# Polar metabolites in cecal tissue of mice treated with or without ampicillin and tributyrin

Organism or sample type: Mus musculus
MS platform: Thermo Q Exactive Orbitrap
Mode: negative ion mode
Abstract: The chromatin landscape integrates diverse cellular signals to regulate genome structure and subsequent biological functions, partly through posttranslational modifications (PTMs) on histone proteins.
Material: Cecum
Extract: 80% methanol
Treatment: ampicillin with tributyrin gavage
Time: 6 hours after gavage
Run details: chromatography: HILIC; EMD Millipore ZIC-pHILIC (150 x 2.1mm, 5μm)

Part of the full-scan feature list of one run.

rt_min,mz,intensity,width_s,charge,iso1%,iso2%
10.36,89.052,5.1e5,17,-,-,-
10.49,243.062,7.0e5,13,1,9,-
10.55,148.044,4.4e6,17,1,6,5
10.55,203.083,2.2e6,17,1,13,-
10.55,199.038,1.2e6,15,1,6,-
10.55,154.058,5.3e5,15,-,-,-
10.58,147.030,6.1e5,44,-,-,-
10.65,106.041,2.0e6,19,-,-,-
10.65,107.036,6.1e5,19,-,-,-
10.68,151.026,1.7e7,21,1,6,-
11.00,107.036,5.2e5,19,-,-,-
11.03,106.041,1.9e6,19,-,-,-
11.06,151.061,1.8e6,17,-,-,-
11.10,116.072,7.4e6,15,1,6,-
11.10,114.056,3.8e6,13,1,5,-
11.13,194.103,3.6e6,11,1,7,1
11.16,116.035,5.9e5,13,1,4,-
11.16,281.108,5.3e5,10,1,15,5
11.22,152.002,1.5e6,27,1,5,-
11.25,128.010,7.9e6,23,1,4,1
11.25,193.072,4.9e5,19,-,-,-
11.29,239.077,1.6e6,19,1,9,-
11.32,282.084,4.8e5,15,1,11,-
11.54,128.035,1.1e7,15,1,5,1
11.58,155.010,1.2e6,15,1,6,-
11.58,308.099,5.2e5,13,1,11,-
11.64,71.014,4.8e5,31,1,4,-
11.67,179.056,1.1e6,19,1,6,-
11.67,367.105,8.5e5,15,1,16,3
11.74,158.979,1.4e6,25,1,3,14
11.74,174.956,4.8e5,23,1,4,-
11.77,61.988,1.7e6,91,-,-,-
11.77,146.046,1.6e6,15,1,6,-
11.83,157.037,1.4e6,21,1,4,1
11.93,189.041,2.5e6,14,1,7,1
11.93,106.041,5.0e5,21,-,-,-
11.96,124.991,4.7e6,14,1,2,4
12.12,181.072,9.2e6,21,1,7,1
12.12,371.136,2.2e6,19,1,14,3
12.12,227.077,5.7e5,23,-,-,-
12.15,180.067,1.8e6,15,-,-,-
12.15,370.140,5.3e5,19,-,-,-
12.38,149.046,6.8e6,33,1,5,1
12.51,112.986,1.0e6,104,-,-,-
12.61,209.067,6.0e5,16,1,8,-
12.80,106.041,7.5e5,8,-,-,-
12.83,101.025,6.4e5,99,-,-,-
12.87,119.035,5.2e5,44,1,5,-
12.93,105.019,1.7e6,15,1,3,1
12.96,179.056,4.9e6,22,1,7,1
13.02,302.101,7.5e6,17,1,10,2
13.02,165.040,2.5e6,17,1,6,1
13.02,242.080,2.4e6,17,1,8,1
13.11,387.165,6.1e5,15,1,13,-
13.14,209.067,1.2e6,13,1,7,-
13.17,88.041,2.9e7,17,1,3,-
13.17,130.062,1.1e7,17,1,5,1
13.21,367.105,7.7e5,21,1,12,-
13.30,170.997,1.0e6,17,1,3,4
13.33,290.088,1.4e6,13,1,13,2
13.33,131.035,7.9e5,29,1,7,-
13.37,87.045,8.9e5,25,-,-,-
13.43,118.051,1.3e7,13,1,4,1
13.46,163.025,2.0e6,15,1,5,-
13.46,103.004,1.3e6,13,1,3,-
13.46,74.025,7.2e5,13,1,3,-
13.46,138.020,6.4e5,23,1,9,-
13.46,123.061,5.3e5,13,-,-,-
13.49,177.040,5.6e5,23,1,5,-
13.52,106.041,6.1e5,13,1,7,-
13.56,78.919,1.7e6,19,-,-,-
13.59,80.917,1.8e6,19,-,-,-
13.65,128.010,5.5e5,6,-,-,-
13.65,59.014,5.4e5,11,-,-,-
13.68,135.030,2.2e7,11,1,4,1
13.68,191.056,1.3e7,19,1,8,1
13.68,245.043,2.1e6,17,1,8,2
13.68,149.045,9.1e5,13,1,5,-
13.72,170.833,5.6e6,13,1,5,53
13.72,168.836,3.6e6,13,-,-,-
13.72,165.040,3.2e6,32,1,7,-
13.72,174.829,1.2e6,13,-,-,-
13.72,161.046,7.1e5,23,1,9,-
13.72,75.009,7.0e5,30,-,-,-
13.75,239.004,5.4e5,10,-,-,-
13.78,154.062,1.0e7,13,1,7,1
13.78,208.935,1.6e6,15,-,-,-
13.78,163.073,8.1e5,13,-,-,-
13.78,172.062,7.6e5,11,1,7,-
13.78,210.932,6.5e5,15,-,-,-
13.81,167.021,4.0e7,15,1,6,1
13.81,179.056,2.4e7,21,1,6,1
13.81,92.928,1.6e6,10,-,-,-
13.81,128.010,1.1e6,11,-,-,-
13.81,94.925,1.0e6,11,-,-,-
13.81,108.013,7.8e5,10,-,-,-
13.81,168.018,5.4e5,15,-,-,-
13.81,128.892,5.3e5,8,-,-,-
13.84,96.970,1.6e7,25,1,1,37
13.84,377.086,3.2e6,11,1,13,32
13.84,80.975,1.8e6,19,-,-,-
13.84,236.077,1.8e6,15,1,10,-
13.84,82.972,8.1e5,19,-,-,-
13.84,130.889,6.3e5,10,1,12,34
13.87,283.030,9.2e5,17,-,-,-
13.87,320.092,8.2e5,11,1,14,-
13.87,198.954,5.1e5,13,-,-,-
13.91,205.052,7.7e5,17,1,9,-
13.91,78.959,5.0e5,13,-,-,-
13.91,466.124,1.7e6,11,1,15,3
13.94,129.019,3.2e6,27,1,5,-
13.94,147.030,2.4e6,23,1,7,-
13.94,391.101,2.4e6,13,1,14,29
13.94,87.009,2.0e6,23,1,4,-
13.94,145.014,1.9e6,13,-,-,-
13.94,281.088,1.2e6,9,1,11,-
13.94,125.001,8.2e5,13,-,-,-
13.94,85.030,7.6e5,27,-,-,-
13.94,292.036,6.1e5,9,1,7,-
13.97,226.996,7.4e6,13,1,6,33
13.97,308.099,3.7e6,9,1,14,-
13.97,191.020,3.1e6,30,1,7,-
13.97,173.009,2.2e6,27,-,-,-
13.97,99.009,1.1e6,27,1,4,-
13.97,111.009,8.2e5,25,-,-,-
13.97,117.019,7.8e5,28,-,-,-
13.97,59.014,6.4e5,11,-,-,-
13.97,226.012,6.1e5,11,-,-,-
13.97,71.014,5.9e5,27,-,-,-
13.97,142.999,5.7e5,11,1,9,-
13.97,480.140,1.8e6,13,1,16,3
14.00,197.808,9.2e6,8,-,-,-
14.00,195.811,7.1e6,8,-,-,-
14.00,199.805,4.4e6,8,-,-,-
14.00,160.842,3.6e6,8,-,-,-
14.00,162.839,3.6e6,8,-,-,-
14.00,242.034,1.5e6,13,1,7,4
14.00,208.986,1.0e6,30,-,-,-
14.00,164.836,9.9e5,8,-,-,-
14.00,201.802,8.8e5,8,-,-,-
14.00,127.051,8.6e5,9,-,-,-
14.00,165.019,7.1e5,70,1,12,-
14.04,749.081,5.0e5,26,1,20,28
14.09,124.007,1.5e8,19,1,2,5
14.09,249.022,6.5e6,17,1,4,10
14.09,79.957,2.1e6,19,-,-,-
14.09,125.007,1.3e6,19,-,-,-
14.09,167.997,5.8e5,15,-,-,-
14.10,499.052,1.1e6,23,1,11,17
14.13,145.062,2.5e7,21,1,6,1
14.13,106.041,1.2e6,8,-,-,-
14.13,127.051,1.1e6,13,-,-,-
14.13,125.004,5.7e5,19,-,-,-
14.16,288.120,5.4e5,15,1,12,-
14.25,128.010,6.5e5,8,-,-,-
14.38,165.040,4.6e6,15,1,5,1
14.41,128.010,7.1e5,8,-,-,-
14.44,74.025,6.8e5,23,1,2,-
14.48,131.046,3.4e6,13,1,5,1
14.48,147.030,1.7e6,38,-,-,-
14.48,113.036,5.4e5,13,1,4,-
14.64,106.041,6.5e5,9,-,-,-
14.64,664.118,1.7e6,13,1,24,6
14.64,462.093,4.9e5,15,1,16,3
14.67,195.051,1.2e7,19,1,7,2
14.67,662.102,3.9e6,15,1,25,-
14.67,540.054,3.9e6,15,1,18,4
14.70,214.049,5.3e6,17,1,6,1
14.70,399.095,1.1e6,11,1,16,3
14.73,104.035,5.0e6,19,1,4,-
14.73,561.112,5.2e5,11,1,17,6
14.79,346.056,2.2e6,17,1,9,2
14.79,379.069,1.2e6,23,1,15,-
14.79,174.088,1.1e6,17,1,7,-
14.79,106.041,7.2e5,11,1,6,-
14.79,131.083,5.6e5,17,1,5,-
14.79,461.151,6.8e5,15,1,20,5
14.79,522.088,6.5e5,13,1,17,4
14.82,174.017,7.0e5,28,-,-,-
14.89,653.140,6.3e5,11,1,25,7
14.91,175.025,3.6e7,17,1,7,1
14.91,359.043,2.4e6,15,1,12,3
14.91,115.004,1.2e6,17,1,6,-
14.91,358.046,6.8e5,13,-,-,-
14.91,201.021,6.0e5,15,1,7,-
14.98,613.161,6.7e5,13,1,24,-
15.01,306.076,1.7e7,17,1,11,5
15.14,168.043,1.1e6,17,1,5,-
15.17,228.064,1.5e6,19,1,7,-
15.17,267.072,5.6e5,19,1,12,-
15.18,593.144,6.2e5,13,1,24,9
15.20,78.959,8.4e5,19,-,-,-
15.23,286.060,2.8e6,15,1,9,5
15.23,110.985,1.1e6,15,-,-,-
15.23,257.078,5.0e5,13,1,11,-
15.30,262.057,1.6e6,15,1,10,2
15.30,106.041,5.7e5,13,-,-,-
15.33,146.046,8.1e7,15,1,6,1
15.33,128.035,7.5e6,17,1,5,1
15.33,102.056,2.7e6,15,1,5,-
